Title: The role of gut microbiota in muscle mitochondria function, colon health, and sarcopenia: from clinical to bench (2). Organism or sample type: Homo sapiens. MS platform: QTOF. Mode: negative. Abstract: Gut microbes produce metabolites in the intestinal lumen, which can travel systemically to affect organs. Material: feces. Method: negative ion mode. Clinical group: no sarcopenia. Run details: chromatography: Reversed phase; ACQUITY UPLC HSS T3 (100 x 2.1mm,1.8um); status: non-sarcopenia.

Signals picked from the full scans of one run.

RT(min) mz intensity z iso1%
9.28 457.292 5.2e2 - -
9.28 471.277 3.0e2 - -
9.28 328.248 2.9e2 - -
9.31 562.222 9.5e2 1 34
9.31 547.275 5.5e2 - -
9.32 174.967 3.9e2 - -
9.33 285.242 1.1e3 - -
9.35 245.895 5.8e2 - -
9.35 571.334 4.5e2 - -
9.36 293.211 4.8e2 - -
9.36 568.360 4.2e2 - -
9.36 471.346 6.4e2 - -
9.37 269.211 7.6e2 - -
9.37 429.240 4.3e2 - -
9.38 299.250 3.4e2 - -
9.38 194.989 3.2e2 - -
9.39 456.258 5.7e2 - -
9.40 545.320 4.1e2 - -
9.40 453.284 3.2e2 - -
9.43 257.211 4.0e2 - -
9.43 201.801 3.2e2 - -
9.46 243.195 4.6e2 - -
9.46 500.913 3.8e2 - -
9.47 201.025 5.0e2 - -
9.52 199.851 2.6e2 - -
9.53 331.203 3.1e2 - -
9.59 212.910 4.1e2 - -
9.59 82.954 3.3e2 - -
9.59 612.893 2.7e2 - -
9.60 213.186 1.2e3 - -
9.61 398.325 3.8e2 - -
9.61 363.230 8.1e2 - -
9.63 227.201 5.1e2 - -
9.63 369.264 4.8e2 - -
9.64 377.230 4.9e2 - -
9.65 347.279 8.8e2 - -
9.65 380.205 3.2e2 - -
9.66 331.203 4.4e2 - -
9.66 249.962 2.7e2 - -
9.67 201.906 6.1e2 - -
9.70 381.261 9.2e2 - -
9.70 357.216 3.8e2 - -
9.70 384.235 1.0e3 - -
9.74 399.183 1.0e3 - -
9.74 338.235 3.5e2 - -
9.75 473.220 7.0e2 - -
9.75 515.207 4.6e2 - -
9.75 560.191 7.6e2 - -
9.75 433.247 5.1e2 - -
9.78 457.291 3.8e2 - -
9.78 271.227 3.5e2 - -
9.79 199.850 3.5e2 - -
9.80 103.977 8.8e2 - -
9.80 236.816 4.1e2 - -
9.80 381.260 9.8e2 - -
9.80 153.868 9.3e2 - -
9.81 160.937 3.1e2 - -
9.83 484.160 7.2e2 - -
9.83 462.096 4.6e2 - -
9.83 480.308 4.3e2 - -
9.84 113.926 4.2e2 - -
9.85 97.931 1.0e3 - -
9.85 460.098 5.5e2 - -
9.85 359.215 4.9e2 - -
9.85 943.752 4.4e2 - -
9.85 463.181 1.2e3 1 35
9.85 439.176 9.3e2 - -
9.85 499.108 8.9e2 1 40
9.85 721.429 8.8e2 1 48
9.85 83.931 5.4e2 - -
9.85 385.239 5.0e2 - -
9.85 384.273 3.5e2 - -
9.86 357.216 1.3e3 - -
9.86 138.890 7.4e2 - -
9.86 311.167 3.0e2 - -
9.86 481.169 2.8e2 - -
9.88 162.914 4.6e2 - -
9.89 155.865 8.2e2 - -
9.90 234.819 1.3e3 - -
9.90 174.967 2.8e2 - -
9.91 446.326 4.5e2 - -
9.92 365.227 7.1e2 - -
9.92 475.337 6.5e2 - -
9.92 201.906 6.4e2 - -
9.92 512.267 2.8e2 - -
9.93 373.273 1.1e3 - -
9.93 412.342 8.2e2 - -
9.94 373.251 6.5e2 - -
9.94 209.948 4.4e2 - -
9.94 980.011 3.9e2 - -
9.95 397.295 3.7e2 - -
9.95 256.845 3.5e2 - -
9.96 382.220 8.2e2 - -
9.97 253.793 4.9e2 - -
9.98 255.790 3.7e2 - -
10.00 227.201 4.5e2 - -
10.01 101.002 3.0e2 - -
10.02 249.963 3.5e2 - -
10.02 311.168 2.8e2 - -
10.03 141.017 3.5e2 - -
10.04 199.850 3.4e2 - -
10.04 257.211 2.4e2 - -
10.05 265.147 6.3e2 - -
10.05 351.248 4.5e2 - -
10.05 114.990 3.1e2 - -
10.06 349.250 1.2e3 - -
10.07 379.245 8.4e2 - -
10.07 396.282 4.8e2 - -
10.08 786.839 2.8e2 - -
10.09 617.474 6.2e2 - -
10.09 595.492 5.2e2 - -
10.09 162.913 3.9e2 - -
10.09 355.201 3.6e2 - -
10.10 382.220 1.0e3 - -
10.10 435.182 7.4e2 - -
10.10 83.931 3.5e2 - -
10.10 243.899 3.5e2 - -
10.10 159.919 2.7e2 - -
10.10 138.890 6.2e2 - -
10.10 113.926 3.0e2 - -
10.11 209.949 2.7e2 - -
10.14 213.186 7.1e2 - -
10.15 271.227 1.1e3 - -
10.15 371.278 9.8e2 - -
10.15 347.235 8.0e2 - -
10.15 199.850 3.5e2 - -
10.18 227.201 3.6e2 - -
10.19 253.794 5.2e2 - -
10.19 256.845 3.9e2 - -
10.22 980.014 2.5e2 - -
10.26 236.816 3.3e2 - -
10.26 114.990 3.0e2 - -
10.27 356.278 3.6e2 - -
10.27 339.289 3.6e2 - -
10.28 481.292 4.3e2 - -
10.29 439.214 7.5e2 - -
10.30 249.963 3.6e2 - -
10.32 373.294 5.4e2 - -
10.34 248.906 3.5e2 - -
10.35 256.845 3.1e2 - -
10.37 253.794 5.3e2 - -
10.37 786.838 3.3e2 - -
10.38 360.238 5.2e2 - -
10.39 413.289 8.1e2 - -
10.39 153.868 5.3e2 - -
10.39 212.910 5.1e2 - -
10.39 199.850 3.6e2 - -
10.39 155.865 3.5e2 - -
10.39 389.245 9.8e2 - -
10.39 255.791 3.7e2 - -
10.40 217.854 2.8e2 - -
10.41 256.844 3.8e2 - -
10.43 82.954 2.5e2 - -
10.44 83.932 4.2e2 - -
10.44 96.959 2.8e2 - -
10.44 312.254 4.2e2 - -
10.45 435.203 6.3e2 - -
10.45 156.944 5.8e2 - -
10.46 84.938 3.9e2 - -
10.46 160.938 3.7e2 - -
10.47 277.252 7.6e2 - -
10.47 101.925 6.9e2 - -
10.50 277.217 1.1e3 - -
10.51 955.968 4.1e2 - -
10.51 212.910 4.1e2 - -
10.54 160.939 3.1e2 - -
10.56 307.203 8.2e2 - -
10.56 103.977 3.8e2 - -
10.57 349.232 4.9e2 - -
10.57 154.946 4.4e2 - -
10.57 371.152 4.2e2 - -
10.58 347.235 1.2e3 - -
10.58 334.222 7.4e2 - -
10.58 371.280 4.6e2 - -
10.61 786.840 3.1e2 - -
10.64 255.790 5.4e2 - -
10.64 84.938 3.5e2 - -
10.64 83.931 3.5e2 - -
10.64 197.962 3.0e2 - -
10.70 249.964 3.2e2 - -
10.74 357.279 4.2e2 - -
10.76 514.891 1.1e3 - -
10.76 190.945 2.7e2 - -
10.78 114.989 3.3e2 - -
10.78 412.305 4.2e2 - -
10.78 512.230 2.6e2 - -
10.80 373.250 4.9e2 - -
10.82 253.216 3.2e2 - -
10.83 375.309 4.0e2 - -
10.84 351.266 9.2e2 - -
10.84 413.245 4.9e2 - -
10.85 160.938 2.5e2 - -
10.87 311.168 7.7e2 - -
10.88 153.868 6.4e2 - -
10.88 155.865 4.4e2 - -
10.88 253.793 7.6e2 - -
10.89 469.911 3.4e2 - -
10.89 786.838 3.3e2 - -
10.91 316.778 3.1e2 - -
10.92 983.989 4.3e2 - -
